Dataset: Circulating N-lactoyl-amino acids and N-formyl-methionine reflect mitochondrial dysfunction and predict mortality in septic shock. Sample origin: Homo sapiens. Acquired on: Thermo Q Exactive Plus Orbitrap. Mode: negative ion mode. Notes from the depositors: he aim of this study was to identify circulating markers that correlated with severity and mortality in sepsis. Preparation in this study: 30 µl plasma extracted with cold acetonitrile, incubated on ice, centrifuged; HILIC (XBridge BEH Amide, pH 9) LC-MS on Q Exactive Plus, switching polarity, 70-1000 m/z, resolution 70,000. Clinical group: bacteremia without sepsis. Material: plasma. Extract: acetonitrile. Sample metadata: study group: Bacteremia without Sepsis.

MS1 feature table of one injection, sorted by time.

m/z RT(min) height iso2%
540.923 5.54 1.5e5 -
481.928 5.54 1.4e5 -
442.947 5.54 1.4e5 -
323.930 5.54 1.4e5 -
257.055 5.54 1.4e5 -
375.008 5.54 1.4e5 -
620.869 5.54 1.4e5 -
367.966 5.54 1.3e5 -
187.014 5.54 1.3e5 -
579.904 5.54 1.1e5 -
122.960 5.54 1.1e5 -
773.880 5.54 1.1e5 -
115.984 5.54 1.1e5 -
226.075 5.54 1.1e5 -
522.894 5.54 9.9e4 -
439.936 5.54 8.3e4 -
466.984 5.54 7.2e4 -
260.076 5.56 5.6e5 -
172.002 5.56 2.9e5 -
219.038 5.56 2.8e5 -
160.968 5.56 2.3e5 -
423.994 5.56 2.1e5 -
295.906 5.56 1.5e5 -
421.907 5.56 1.2e5 -
277.134 5.58 3.9e5 -
296.901 5.58 3.9e5 -
156.968 5.58 2.8e5 -
168.078 5.58 1.6e5 -
222.048 5.58 1.3e5 -
393.883 5.58 1.3e5 -
213.039 5.58 1.0e5 -
269.014 5.58 7.9e4 -
102.038 5.58 4.1e4 -
101.061 5.60 8.7e5 -
179.038 5.60 8.0e5 -
271.114 5.60 7.4e5 -
268.104 5.60 4.1e5 -
221.031 5.60 2.6e5 -
274.124 5.60 2.3e5 -
311.098 5.60 2.2e5 -
350.870 5.60 1.9e5 -
229.085 5.60 1.3e5 -
265.075 5.60 1.1e5 -
97.965 5.60 1.0e5 -
267.090 5.60 9.9e4 -
266.055 5.60 8.4e4 -
214.023 5.60 8.2e4 -
154.062 5.60 7.7e4 -
492.837 5.60 6.1e4 -
120.038 5.60 5.6e4 -
72.009 5.62 2.4e5 -
211.075 5.62 2.2e5 -
208.065 5.62 1.2e5 -
296.882 5.62 9.9e4 -
394.859 5.62 9.8e4 -
448.847 5.62 9.4e4 -
254.891 5.62 7.0e4 -
143.071 5.62 5.5e4 -
159.030 5.62 4.7e4 -
352.867 5.62 4.7e4 -
156.986 5.64 5.2e5 -
211.028 5.64 5.1e5 -
191.020 5.64 4.5e5 -
129.019 5.64 3.8e5 -
193.035 5.64 3.7e5 -
155.046 5.64 3.5e5 -
252.892 5.64 3.5e5 -
116.960 5.64 3.4e5 -
147.030 5.64 2.5e5 -
202.012 5.64 1.9e5 -
196.926 5.64 1.7e5 -
95.986 5.64 1.5e5 -
106.041 5.64 1.1e5 -
92.026 5.64 1.1e5 -
87.020 5.64 9.5e4 -
192.957 5.64 6.2e4 -
227.104 5.64 6.0e4 -
134.047 5.64 5.5e4 -
174.017 5.66 7.6e5 -
199.001 5.66 6.5e5 -
327.153 5.66 5.3e5 -
117.019 5.66 5.2e5 -
318.096 5.66 4.2e5 -
212.160 5.66 4.0e5 -
203.104 5.66 3.8e5 -
105.019 5.66 3.5e5 -
149.045 5.66 3.4e5 -
119.048 5.66 3.2e5 -
236.861 5.66 3.2e5 -
160.949 5.66 2.2e5 -
91.030 5.66 2.1e5 -
199.012 5.66 1.4e5 -
334.838 5.66 1.3e5 -
286.060 5.66 1.2e5 -
72.970 5.66 8.3e4 -
293.176 5.66 5.6e4 -
111.009 5.68 4.6e4 -
196.983 5.70 9.1e5 -
524.996 5.72 5.6e5 -
508.964 5.72 4.9e5 -
